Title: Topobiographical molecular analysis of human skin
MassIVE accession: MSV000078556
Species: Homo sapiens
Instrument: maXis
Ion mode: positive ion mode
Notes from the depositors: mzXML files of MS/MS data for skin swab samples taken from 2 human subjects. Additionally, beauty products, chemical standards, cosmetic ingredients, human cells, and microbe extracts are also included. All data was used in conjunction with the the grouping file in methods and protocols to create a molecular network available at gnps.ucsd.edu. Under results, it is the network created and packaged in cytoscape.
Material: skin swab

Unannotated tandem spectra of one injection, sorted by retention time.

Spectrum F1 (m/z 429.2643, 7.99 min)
429.261:100 427.339:6 132.097:5 310.234:4 231.213:4 297.287:4 309.278:4 347.215:4 386.267:4 426.372:4 95.086:4 223.059:4 345.254:4 360.882:4 161.131:4 385.251:4 145.099:4 205.198:3 311.275:3 413.346:3 411.371:3 412.364:3

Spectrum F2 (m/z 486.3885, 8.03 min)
405.359:100 195.122:52 313.275:38 406.364:34 405.198:30 132.008:27 300.298:26 177.123:23 242.162:23 299.297:23 339.218:23 107.067:22 107.083:22 143.109:22 172.037:22 453.357:21 125.099:20 261.221:20 447.325:20 453.389:20 467.373:20 124.987:19

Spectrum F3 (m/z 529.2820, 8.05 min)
529.278:100 527.400:12 287.246:10 356.240:10 387.225:10 509.404:9 137.093:9 239.040:9 328.303:8 338.278:8 206.199:8 261.131:8 280.223:8 327.287:8 495.405:8 527.482:8 147.126:8 279.229:8 339.134:8 357.284:8 142.939:7 240.169:7

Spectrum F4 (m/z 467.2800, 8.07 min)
467.277:100 465.351:6 105.040:4 324.154:3 400.332:3 465.380:3 294.893:3 150.073:3 157.120:3 247.240:3 259.178:3 383.217:3 411.207:3 151.066:3 171.032:3 202.082:3 213.143:3 214.965:3 277.802:3 280.227:3 422.799:3 451.383:3

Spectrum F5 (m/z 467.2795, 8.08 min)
467.277:100 465.354:8 177.093:6 209.114:6 421.345:5 107.966:5 457.390:5 426.175:4 149.052:4 281.256:4 141.995:4 342.195:4 420.199:4 125.981:4 153.094:4 238.137:4 280.233:4 347.212:4 253.033:3 340.252:3 155.128:3 209.079:3

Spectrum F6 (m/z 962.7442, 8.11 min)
962.740:100 115.113:13 231.196:12 459.320:12 505.349:11 181.069:10 286.135:10 270.941:9 405.317:9 175.136:9 716.101:9 117.089:9 318.164:9 523.393:9 289.235:8 441.197:8 209.156:7 255.131:7 520.345:7 530.330:7 173.156:7 425.325:7

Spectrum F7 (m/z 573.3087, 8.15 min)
573.306:100 405.295:12 361.275:12 239.088:11 453.276:11 224.118:9 225.146:9 142.939:9 469.342:9 425.318:8 453.356:8 231.050:7 107.006:7 491.135:7 207.214:6 250.144:6 209.113:6 221.228:6 413.378:6 455.372:6 493.345:6 538.494:6

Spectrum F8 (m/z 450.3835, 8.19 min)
149.060:100 267.231:95 105.035:32 268.236:31 405.351:22 433.314:18 195.123:18 365.136:15 397.822:9 150.063:9 197.130:9 208.117:8 123.118:8 254.211:8 429.333:8 214.140:8 125.101:7 127.072:7 128.069:7 138.089:7 105.068:7 209.231:7

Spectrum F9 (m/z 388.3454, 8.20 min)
253.216:100 254.218:20 145.124:11 163.134:8 191.178:7 371.319:7 157.115:5 209.188:5 255.223:5 93.088:3 153.828:3 163.077:3 351.214:3 93.072:3 135.117:3 160.078:3 349.267:3 353.210:3 101.053:3 111.079:3 282.250:3 317.204:3

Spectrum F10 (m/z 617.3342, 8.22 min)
617.328:100 497.377:12 142.937:8 513.368:5 537.375:5 195.056:4 498.387:4 538.462:3 493.352:3 239.086:3 514.384:2 317.246:2 449.316:2 265.101:2 469.351:2 361.263:2 539.372:2 309.116:2 281.249:2 499.396:2 102.067:2 107.008:2

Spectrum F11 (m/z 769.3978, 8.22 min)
455.272:100 337.103:36 456.279:31 338.111:18 365.129:13 189.037:11 265.995:11 277.205:11 160.078:10 237.147:10 354.306:10 499.894:10 105.036:9 171.042:9 457.289:9 715.181:9 767.586:9 139.117:9 226.105:9 693.314:9 321.275:8 427.292:8

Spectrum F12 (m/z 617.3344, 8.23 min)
617.330:100 497.381:9 142.937:6 195.059:4 513.378:4 265.103:4 537.367:4 239.085:3 538.385:3 537.434:2 243.119:2 281.245:2 615.450:2 151.034:2 493.356:2 193.046:2 361.267:2 538.471:2 409.338:2 583.466:2 514.375:2 155.098:1

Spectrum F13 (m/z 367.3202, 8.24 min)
365.136:100 367.316:50 243.097:3 268.280:3 123.118:2

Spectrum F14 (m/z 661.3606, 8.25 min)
661.356:100 541.407:35 542.414:6 239.082:6 195.057:4 543.412:4 337.102:4 337.240:3 237.083:3 497.380:3 151.051:3 571.116:3 658.487:3 217.142:3 309.126:3 439.403:3 405.301:3 175.152:3 183.099:3 232.088:3 336.714:3 659.441:3

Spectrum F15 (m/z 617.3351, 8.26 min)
617.328:100 615.451:22 142.939:19 609.931:12 253.289:11 497.378:9 125.058:9 443.850:9 474.286:9 254.135:8 166.085:8 232.127:8 237.156:8 450.309:8 458.780:8 473.303:8 483.781:8 519.874:8 151.034:7 155.182:7 243.156:7 475.399:7

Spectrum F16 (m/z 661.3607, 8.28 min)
661.358:100 541.407:21 287.139:6 557.410:5 542.403:5 541.502:4 659.472:4 497.386:4 243.115:4 309.123:3 469.349:3 217.192:3 247.062:3 295.224:3 271.147:3 351.221:3 261.812:3 303.238:3 323.729:3 420.178:3 197.130:3 151.037:3

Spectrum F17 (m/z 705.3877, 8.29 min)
705.382:100 365.135:50 585.433:24 366.142:12 586.430:7 239.088:6 353.160:4 371.101:4 361.268:4 405.306:4 309.279:4 356.075:4 287.142:3 576.356:3 195.058:3 201.168:3 337.269:3 587.432:3 702.531:3 115.902:3 243.117:3 142.938:3

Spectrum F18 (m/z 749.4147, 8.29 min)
749.404:100 629.461:43 630.458:19 231.193:15 243.173:12 287.142:10 432.332:9 309.279:8 743.554:8 173.149:7 233.176:7 324.849:7 645.453:7 239.092:7 289.245:6 299.741:6 648.479:6 207.005:6 241.197:6 260.928:6 265.095:6 354.153:6

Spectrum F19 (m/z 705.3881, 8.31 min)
705.382:100 585.436:27 365.133:23 586.433:9 142.938:7 239.084:6 366.142:6 587.439:5 287.164:4 702.535:4 195.066:3 249.218:3 309.126:3 349.268:3 601.433:3 604.436:3 605.464:3 625.424:3 239.144:3 332.227:3 606.443:3 696.003:3

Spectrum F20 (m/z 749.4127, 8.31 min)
749.408:100 629.463:18 214.155:12 173.152:9 630.465:8 649.469:7 648.475:7 269.714:7 298.739:7 142.942:6 115.116:6 231.191:6 443.272:6 631.465:6 463.369:5 632.485:5 236.165:5 270.229:5 338.216:5 747.511:4 214.065:4 233.169:4

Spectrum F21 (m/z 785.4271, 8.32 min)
365.135:100 443.275:54 366.140:27 444.281:25 691.494:13 692.506:5 686.535:4 445.299:3 367.141:3 149.132:3 105.034:2 423.233:2 163.076:2 247.169:2 364.875:2 688.551:2 253.153:2 331.224:2 115.109:2 181.000:2 365.015:2

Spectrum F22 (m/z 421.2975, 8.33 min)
149.059:100 255.231:100 419.315:46 105.033:32 256.235:21 383.331:21 150.065:9 241.211:9 296.017:8 406.258:8 267.141:7 111.119:7 149.139:7 171.144:6 137.133:6 211.093:6 215.180:6 224.118:6 359.196:6 106.039:6 257.232:6 283.083:6

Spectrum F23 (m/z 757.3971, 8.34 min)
443.276:100 337.104:88 444.276:26 338.105:19 755.053:18 754.554:16 214.157:12 419.315:10 365.130:8 445.279:8 301.219:7 487.326:6 397.333:6 599.425:6 755.584:6 272.705:5 754.061:5 427.301:5 139.110:5 339.107:5 596.939:5 115.075:4

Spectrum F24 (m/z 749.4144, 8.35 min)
749.408:100 629.465:24 269.719:17 648.465:16 630.465:12 173.152:9 327.769:9 631.472:8 231.198:8 496.388:8 330.182:7 669.526:7 159.131:7 463.369:7 127.144:7 424.334:7 243.177:6 357.280:6 649.480:6 214.155:6 663.936:6 212.981:6

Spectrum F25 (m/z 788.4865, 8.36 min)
691.495:100 692.500:67 366.136:19 365.134:19 694.505:15 443.273:15 693.499:12 707.471:12 687.537:11 786.596:10 419.305:9 673.500:8 109.101:8 364.062:7 149.132:7 688.525:7 446.673:6 477.326:6 691.705:6 184.070:6 332.785:6 375.294:6

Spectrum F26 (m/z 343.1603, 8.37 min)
163.074:100 105.033:41 309.163:14 341.396:13 341.268:12 153.096:9 274.820:9 215.177:9 106.074:8 164.073:8 269.281:8 106.036:8 341.289:7 91.054:7 314.187:7 135.115:5

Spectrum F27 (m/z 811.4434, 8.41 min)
365.136:100 469.292:72 470.296:26 366.139:14 471.302:7 367.138:6 243.095:6 365.686:4 225.973:4 809.578:4 141.110:3 242.210:3 730.029:3 345.894:3 673.456:3 327.219:3 332.089:3 337.097:3 353.737:3 455.243:3 472.304:3 795.580:3

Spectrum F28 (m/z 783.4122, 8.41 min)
469.292:100 337.104:93 470.292:28 338.107:11 781.557:7 445.321:5 291.203:5 109.099:4 471.299:4 107.046:4 107.088:4 483.807:4 446.333:4 123.045:4 165.087:4 557.395:4 691.496:4 751.497:4 781.243:4 149.060:4 494.449:4 243.115:3

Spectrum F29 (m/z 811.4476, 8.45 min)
365.135:100 469.293:90 366.140:30 470.296:24 471.298:10 367.141:5 243.094:4 807.595:3 298.733:3 109.101:2 282.262:2 196.135:2 198.091:2 354.958:2 364.791:2 147.898:2 149.059:2 234.031:2 798.646:2

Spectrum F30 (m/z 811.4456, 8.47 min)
365.136:100 469.290:68 366.138:28 470.294:23 367.142:4 368.133:4 453.368:2 340.193:2 564.498:2

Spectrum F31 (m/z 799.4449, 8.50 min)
365.134:100 457.292:55 366.139:19 458.296:10 459.293:8 367.144:5 797.548:4 109.101:3 282.955:3 117.065:3 119.085:3 213.175:3 231.065:3 786.531:3 368.141:3 460.316:3 515.340:3 329.222:2 767.575:2 105.034:2 135.082:2 335.945:2

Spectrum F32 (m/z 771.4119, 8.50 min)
457.292:100 337.105:89 458.295:41 338.106:22 755.595:10 756.569:7 266.167:7 108.085:6 339.114:6 265.153:6 316.825:6 459.302:6 723.548:6 734.209:5 192.942:5 338.274:5 97.062:5 177.114:5 411.368:5 455.368:5 235.148:5 336.211:5

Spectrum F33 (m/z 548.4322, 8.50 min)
539.910:100 540.413:79 173.154:44 542.382:41 295.231:36 269.718:34 542.889:32 174.160:31 541.413:27 233.170:27 261.208:24 298.740:23 431.288:20 299.237:17 175.133:17 151.112:16 509.983:16 116.116:15 369.229:15 394.805:15 502.400:15 141.122:15

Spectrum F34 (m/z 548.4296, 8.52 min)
548.427:100 539.909:64 540.414:41 115.113:31 173.153:22 298.745:18 542.385:18 543.391:14 540.916:13 542.890:13 231.198:13 546.487:12 541.411:11 545.387:11 289.236:10 328.774:10 538.434:9 347.276:9 126.092:9 427.321:9 510.980:9 272.202:8

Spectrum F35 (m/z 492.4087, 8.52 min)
307.262:100 209.151:48 149.060:45 105.033:40 308.263:26 109.103:21 106.035:19 227.163:18 127.111:16 155.106:15 125.095:13 143.104:12 178.097:12 137.130:12 121.101:11 210.156:11 151.109:10 191.181:10 163.073:9 309.271:9 489.364:9 492.407:9

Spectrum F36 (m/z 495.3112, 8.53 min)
495.307:100 355.260:5 149.135:4 127.109:4 191.140:3 196.101:3 177.090:3 189.160:3 209.155:3 493.318:3 178.089:3 455.264:3 227.161:2 493.373:2 137.133:2 149.058:2 223.166:2 356.260:2 359.248:2 444.352:2 121.098:2 131.084:2

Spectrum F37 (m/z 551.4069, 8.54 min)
551.406:100 548.426:65 540.409:61 548.929:49 542.391:42 542.893:35 115.108:32 549.432:32 269.715:30 539.508:28 301.223:27 540.920:26 535.457:21 541.394:20 548.716:20 543.384:19 214.147:18 527.999:18 549.477:18 539.922:17 328.760:17 541.511:17

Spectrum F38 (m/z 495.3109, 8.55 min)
495.307:100 181.131:6 283.170:5 449.385:5 121.101:4 149.137:4 472.330:4 163.146:4 452.119:4 123.118:4 458.377:4 151.039:4 187.107:4 229.157:4 249.145:4 331.231:4 493.388:4 101.061:3 144.109:3 137.103:3 313.278:3 353.304:3

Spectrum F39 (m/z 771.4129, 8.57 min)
337.104:100 457.293:91 458.294:32 338.108:19 459.309:7 339.104:6 315.273:4 419.319:4 709.592:4 233.222:3 268.016:3 768.617:3 155.103:3 233.174:3 336.185:3 479.344:3 171.107:3 309.279:3 498.357:3 522.684:3 537.314:3 768.468:3

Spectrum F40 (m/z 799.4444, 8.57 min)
365.136:100 457.292:63 366.139:25 458.291:20 459.292:4 367.139:3 329.106:3 456.349:3 165.088:2 226.955:2 349.933:2 420.970:2 595.400:2 797.508:2 255.157:2 459.156:2 632.520:2 141.110:2 200.987:2 457.135:2 762.582:2 329.225:2

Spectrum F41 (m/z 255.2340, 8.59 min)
255.232:100 163.074:11 217.171:6 233.906:5 253.194:4 114.934:4 229.969:4

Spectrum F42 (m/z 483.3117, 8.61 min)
483.308:100 141.114:5 209.116:4 296.270:4 99.047:4 481.289:3 481.375:3 232.043:3 145.104:3 339.295:2 397.743:2 466.368:2 231.092:2 464.811:2 480.388:2 435.352:2 133.075:2 163.004:2 190.166:2 297.278:2 394.367:2 412.082:2

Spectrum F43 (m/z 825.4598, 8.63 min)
365.136:100 483.308:48 366.139:22 484.315:15 327.233:8 245.891:6 823.575:6 236.951:5 179.108:5 410.244:5 479.344:5 625.429:5 317.207:4 321.935:4 495.299:4 298.221:4 368.981:4 429.259:4 283.926:4 483.377:4 581.945:4 609.455:4

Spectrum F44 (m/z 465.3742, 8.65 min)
465.369:100 447.401:33 448.410:22 195.123:19 283.266:18 269.246:13 149.060:13 350.123:9 296.264:8 190.171:8 231.207:7 150.063:7 149.137:7 214.967:7 113.106:6 189.024:6 117.052:6 284.269:6 377.207:6 432.342:6 105.036:6 151.098:6

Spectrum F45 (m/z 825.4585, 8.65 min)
365.135:100 483.310:53 366.137:33 381.110:8 184.132:8 823.653:8 241.200:7 475.299:7 515.377:7 174.119:6 368.145:6 484.303:6 109.062:6 200.829:6 407.281:6 347.931:6 283.257:5 759.400:5 323.299:5 367.141:5 418.387:5 485.261:5

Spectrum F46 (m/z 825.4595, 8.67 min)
483.306:100 365.134:90 366.141:25 484.310:23 822.014:14 485.309:12 501.033:7 812.659:7 822.775:6 165.090:6 367.146:6 209.165:6 361.264:6 693.932:6 738.505:6 227.195:5 319.240:5 337.097:5 189.051:5 219.054:5 233.070:5 318.303:5

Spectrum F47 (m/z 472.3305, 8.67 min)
375.346:100 151.096:36 470.390:21 376.349:13 469.388:11 392.368:9 437.376:8 121.097:7 377.358:7 153.096:6 178.858:6 239.246:6 417.265:6 133.088:6 153.128:6 349.004:6 439.341:6 177.091:5 225.254:5 265.276:5 233.086:5 109.101:5

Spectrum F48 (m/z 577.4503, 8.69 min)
577.447:100 568.933:27 569.432:25 571.413:20 298.737:16 115.112:14 569.940:14 571.909:13 175.134:10 560.497:9 561.499:9 231.198:8 141.111:8 173.153:7 575.460:7 214.158:6 269.722:6 365.818:6 575.389:6 333.195:6 570.746:6 91.052:5

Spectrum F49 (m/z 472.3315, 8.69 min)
375.347:100 151.096:31 376.353:25 228.173:9 392.379:9 365.135:9 178.104:9 161.103:8 469.390:8 297.240:8 363.304:8 231.165:8 437.354:8 153.089:7 189.099:7 213.144:7 142.999:7 363.899:7 153.168:7 243.022:7 375.302:7 470.371:6

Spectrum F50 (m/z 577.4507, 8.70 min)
577.447:100 568.932:52 569.437:32 571.408:19 173.154:17 569.935:13 231.193:11 115.112:9 570.450:9 571.902:9 298.735:9 269.717:7 575.399:7 214.154:6 272.196:6 241.201:6 291.214:5 337.100:5 427.301:5 575.431:4 192.159:4 97.101:4

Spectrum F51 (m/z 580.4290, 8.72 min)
580.422:100 577.946:69 577.443:46 173.154:44 569.936:31 569.433:29 578.449:28 231.190:23 115.112:20 214.152:17 571.411:16 572.411:15 185.135:14 568.938:14 269.718:11 272.189:11 429.287:11 117.090:10 444.353:10 175.132:9 499.268:9 571.902:8

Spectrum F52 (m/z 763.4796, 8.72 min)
365.135:100 421.328:84 422.332:42 366.137:37 243.091:5 117.100:5 233.171:4 423.338:4 760.426:4 760.554:4 225.081:4 294.217:4 369.799:4 601.032:4 275.239:4 312.958:4 748.558:4 761.008:4 163.073:4 478.222:4 761.084:4 177.168:3

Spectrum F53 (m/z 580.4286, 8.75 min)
580.423:100 577.946:61 569.435:38 578.453:32 571.912:30 577.446:30 568.938:27 117.091:23 569.932:19 173.153:16 141.114:15 289.234:15 571.410:14 327.768:14 149.060:13 570.426:12 174.156:11 231.194:10 298.737:10 233.176:9 269.717:9 561.455:9

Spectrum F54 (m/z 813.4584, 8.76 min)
365.135:100 471.308:64 472.309:19 366.139:18 473.318:11 283.157:4 406.343:4 153.084:4 343.889:3 631.500:3 117.089:3 505.378:3 545.856:3 809.514:3 123.125:3 192.043:3 220.974:3 269.245:3 345.868:3 565.519:3 337.218:3 367.147:3

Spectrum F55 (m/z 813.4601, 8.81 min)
365.135:100 471.308:65 366.137:30 472.311:22 367.143:6 442.310:2 472.665:2 152.058:2 375.218:2 105.068:2

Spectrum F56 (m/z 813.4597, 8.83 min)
365.136:100 471.308:42 366.137:26 472.309:17 367.143:4 473.307:2 497.317:2 499.326:2 591.428:2

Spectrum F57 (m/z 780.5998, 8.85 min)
780.592:100 173.154:28 365.132:23 471.309:23 117.089:17 337.105:14 283.261:13 175.132:12 366.142:9 778.667:8 115.109:7 231.193:6 778.545:6 554.414:5 465.366:5 776.623:5 427.302:5 484.368:5 255.234:5 772.150:5 772.572:4 115.075:4

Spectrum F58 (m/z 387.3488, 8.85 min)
269.247:100 270.250:16 271.256:11 106.039:5 199.890:4 192.181:4 145.128:4 225.225:4 107.065:4 164.924:4 240.904:4 367.333:4 234.920:4 245.194:4 279.146:3 385.227:3 385.268:3 341.886:3

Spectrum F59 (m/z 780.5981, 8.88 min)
780.589:100 283.262:16 173.155:15 231.196:10 115.112:10 117.090:10 175.134:9 778.675:8 337.103:8 289.228:7 365.134:7 233.174:7 772.058:6 116.115:5 297.277:5 773.101:5 255.227:5 203.178:4 323.192:4 115.056:4 189.098:4 274.204:3

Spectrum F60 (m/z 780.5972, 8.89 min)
780.592:100 283.260:12 173.153:11 117.090:8 231.193:7 115.113:7 778.671:7 233.171:6 116.080:6 365.132:6 778.558:5 366.137:4 429.286:3 311.217:3 778.471:3 174.157:3 234.183:3 284.262:3 436.352:3 779.007:3 255.229:3 330.243:3
